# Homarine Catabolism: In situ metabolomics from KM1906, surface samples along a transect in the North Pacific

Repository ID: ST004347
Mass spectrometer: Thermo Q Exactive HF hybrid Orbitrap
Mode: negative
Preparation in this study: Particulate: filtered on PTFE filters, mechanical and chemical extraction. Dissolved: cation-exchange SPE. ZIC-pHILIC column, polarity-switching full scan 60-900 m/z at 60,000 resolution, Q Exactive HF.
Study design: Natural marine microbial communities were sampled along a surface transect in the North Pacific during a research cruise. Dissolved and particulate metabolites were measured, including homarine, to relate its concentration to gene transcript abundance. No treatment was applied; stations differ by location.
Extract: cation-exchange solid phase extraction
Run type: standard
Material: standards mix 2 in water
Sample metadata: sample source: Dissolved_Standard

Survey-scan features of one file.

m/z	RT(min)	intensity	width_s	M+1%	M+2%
117.091	0.28	2.4e5	67	-	-
117.928	0.28	1.9e5	46	-	-
103.998	0.28	9.1e4	8	-	-
215.082	0.28	7.5e4	9	-	-
212.235	0.29	3.2e5	7	-	-
212.018	0.29	1.7e5	5	-	-
92.024	0.31	1.2e5	17	-	-
167.057	0.31	1.0e5	18	-	-
123.055	0.31	7.7e4	7	-	-
68.013	0.31	7.6e4	5	-	-
111.019	0.31	7.3e4	7	-	-
143.070	0.31	6.6e4	8	-	-
80.011	0.33	1.9e5	23	-	-
239.140	0.38	9.7e4	15	-	-
232.924	0.39	7.6e4	6	-	-
63.961	0.42	1.7e5	9	-	-
211.067	0.42	1.7e5	8	-	-
92.049	0.44	2.5e5	15	-	-
61.115	0.44	2.1e5	21	-	-
135.035	0.44	1.5e5	21	-	-
283.638	0.44	1.4e5	106	-	-
112.998	0.44	1.3e5	18	-	-
91.980	0.44	1.3e5	8	-	-
95.975	0.44	1.2e5	37	-	-
114.933	0.44	1.2e5	24	-	-
61.036	0.44	1.1e5	24	-	-
61.998	0.45	2.6e5	29	-	-
227.115	0.45	1.7e5	12	-	-
283.630	0.45	1.2e5	35	-	-
135.970	0.45	9.5e4	13	-	-
146.097	0.47	1.6e5	8	-	-
211.916	0.49	2.0e5	9	-	-
212.017	0.50	2.7e5	26	-	-
61.001	0.50	2.0e5	4	-	-
293.176	0.52	1.2e5	44	-	-
92.024	0.56	1.4e5	10	-	-
215.082	0.56	1.2e5	10	-	-
195.905	0.58	1.3e5	26	-	-
91.980	0.58	6.3e4	11	-	-
107.035	0.60	2.8e5	16	-	-
132.056	0.60	2.1e5	10	-	-
82.040	0.60	1.9e5	17	-	-
91.029	0.60	1.7e5	13	-	-
98.024	0.60	9.7e4	5	-	-
120.056	0.60	7.5e4	10	-	-
235.121	0.61	2.3e5	84	-	-
102.055	0.61	1.1e5	43	-	-
167.057	0.64	8.0e4	8	-	-
212.132	0.66	2.1e5	46	-	-
135.970	0.66	1.0e5	8	-	-
114.933	0.66	1.0e5	15	-	-
122.071	0.66	6.9e4	24	-	-
124.013	0.66	6.3e4	9	-	-
336.327	0.67	1.8e5	42	-	-
123.967	0.67	5.4e4	7	-	-
61.036	0.69	8.4e4	8	-	-
221.154	0.71	1.2e5	38	-	-
227.202	0.71	9.1e4	25	-	-
115.039	0.71	7.3e4	8	-	-
87.008	0.72	6.5e4	10	-	-
144.975	0.74	8.8e4	18	-	-
77.968	0.74	8.2e4	11	-	-
206.046	0.74	7.2e4	10	-	-
234.932	0.75	1.1e5	13	-	-
61.969	0.75	7.8e4	9	-	-
61.001	0.77	2.6e5	6	-	-
105.045	0.80	1.0e5	9	-	-
124.012	0.80	5.6e4	6	-	-
227.099	0.83	1.1e5	11	-	-
195.906	0.85	7.5e4	33	-	-
95.024	0.85	7.5e4	7	-	-
204.913	0.85	6.5e4	8	-	-
258.921	0.88	6.6e4	10	-	-
115.039	0.89	8.7e4	17	-	-
144.975	0.91	9.1e4	53	-	-
292.192	0.91	6.5e4	20	-	-
215.082	0.91	5.6e4	6	-	-
61.027	0.92	6.2e4	8	-	-
473.282	0.94	1.4e5	22	-	-
114.933	0.94	7.0e4	19	-	-
227.094	0.96	9.9e4	14	-	-
117.018	0.97	7.2e4	24	-	-
272.883	0.97	6.9e4	14	-	-
174.954	0.99	7.0e4	13	-	-
61.036	1.02	8.4e4	18	-	-
96.008	1.02	8.0e4	10	-	-
77.968	1.05	6.4e4	7	-	-
215.082	1.05	6.1e4	10	-	-
132.056	1.06	1.6e5	6	-	-
120.056	1.06	1.5e5	7	-	-
235.953	1.06	1.4e5	41	-	-
204.088	1.06	1.3e5	57	-	-
123.055	1.06	6.7e4	5	-	-
337.907	1.11	8.5e4	8	-	-
169.098	1.13	6.3e4	20	-	-
150.001	1.16	6.5e4	8	-	-
146.097	1.17	5.8e4	14	-	-
82.040	1.19	2.5e5	4	-	-
91.029	1.19	2.2e5	7	-	-
92.024	1.19	2.1e5	6	-	-
132.056	1.19	2.0e5	10	-	-
232.924	1.19	1.1e5	54	-	-
77.968	1.20	5.8e4	7	-	-
170.027	1.24	5.4e4	5	-	-
212.240	1.27	2.2e5	11	-	-
96.008	1.27	9.1e4	6	-	-
336.899	1.27	7.1e4	6	-	-
294.904	1.27	6.7e4	12	-	-
93.018	1.27	6.5e4	14	-	-
212.018	1.30	2.0e5	34	-	-
283.629	1.30	9.3e4	79	-	-
146.097	1.31	9.8e4	31	-	-
206.163	1.31	9.3e4	42	-	-
174.954	1.31	9.2e4	8	-	-
91.980	1.31	5.5e4	9	-	-
167.057	1.31	5.1e4	4	-	-
112.998	1.33	7.9e4	24	-	-
115.039	1.33	7.6e4	16	-	-
111.019	1.33	7.1e4	32	-	-
101.023	1.34	6.8e4	13	-	-
124.016	1.34	5.2e4	13	-	-
63.961	1.37	8.8e4	29	-	-
82.029	1.37	8.7e4	7	-	-
227.083	1.39	1.1e5	18	-	-
169.098	1.39	5.4e4	10	-	-
109.040	1.42	3.4e5	12	-	-
82.040	1.42	1.4e5	16	-	-
122.966	1.42	1.2e5	10	-	-
150.001	1.42	8.2e4	9	-	-
239.060	1.42	7.9e4	9	-	-
91.021	1.44	3.1e5	30	-	-
168.049	1.44	8.8e4	43	-	-
300.939	1.44	6.8e4	4	-	-
115.003	1.44	6.1e4	7	-	-
105.045	1.45	8.2e4	9	-	-
61.036	1.45	7.7e4	11	-	-
107.035	1.47	3.2e5	11	-	-
234.932	1.47	1.1e5	10	-	-
145.051	1.47	1.0e5	8	-	-
111.055	1.47	8.2e4	12	-	-
545.235	1.48	2.1e5	9	39	-
503.224	1.48	1.1e5	8	-	-
479.172	1.50	8.4e4	8	-	-
61.969	1.50	7.8e4	7	-	-
212.240	1.51	2.4e5	7	-	-
164.020	1.51	4.7e4	7	-	-
417.180	1.53	1.6e5	10	-	-
227.079	1.53	1.0e5	16	-	-
263.939	1.56	1.4e5	5	-	-
265.937	1.56	1.3e5	5	-	-
61.998	1.58	2.7e5	109	-	-
442.156	1.58	1.8e5	13	-	-
169.098	1.58	7.2e4	29	-	-
195.905	1.58	5.4e4	10	-	-
374.166	1.59	1.4e5	11	-	-
167.057	1.61	8.9e4	32	-	-
305.093	1.63	8.2e4	7	-	-
122.071	1.63	6.7e4	14	-	-
215.082	1.64	7.1e4	12	-	-
206.046	1.64	6.4e4	5	-	-
96.984	1.66	8.9e4	35	-	-
93.017	1.66	5.6e4	10	-	-
227.075	1.67	1.1e5	13	-	-
77.968	1.67	5.4e4	9	-	-
123.973	1.67	4.9e4	21	-	-
350.115	1.69	2.7e5	10	-	-
148.952	1.69	1.8e5	5	-	-
165.040	1.69	1.3e5	10	-	-
61.001	1.70	3.1e5	11	-	-
171.138	1.70	1.5e5	23	-	-
245.109	1.72	8.7e4	14	-	-
317.124	1.73	8.1e4	5	-	-
261.135	1.75	1.8e5	6	-	-
460.167	1.75	8.5e4	10	-	-
83.013	1.75	7.7e4	5	-	-
153.018	1.78	3.3e5	8	-	-
303.114	1.78	1.6e5	10	-	-
399.084	1.79	2.8e5	10	-	-
202.050	1.79	1.0e5	9	-	-
212.236	1.81	2.3e5	8	-	-
61.115	1.81	2.2e5	21	-	-
86.024	1.81	1.4e5	14	-	-
317.093	1.81	1.4e5	14	-	-
63.961	1.81	6.1e4	8	-	-
84.008	1.83	2.1e5	103	-	-
305.082	1.83	8.5e4	11	-	-
166.956	1.83	7.4e4	17	-	-
195.906	1.83	6.6e4	10	-	-
258.135	1.84	1.7e5	7	-	-
288.145	1.84	9.2e4	6	-	-
161.081	1.86	1.2e5	7	-	-
122.071	1.86	9.7e4	19	-	-
115.003	1.86	4.8e4	5	-	-
211.067	1.87	5.8e4	11	-	-
287.083	1.89	7.6e4	9	-	-
319.109	1.89	7.5e4	9	-	-
217.108	1.90	2.4e5	7	-	-
368.081	1.90	1.7e5	9	-	-
227.072	1.90	9.5e4	13	-	-
186.055	1.90	8.9e4	19	-	-
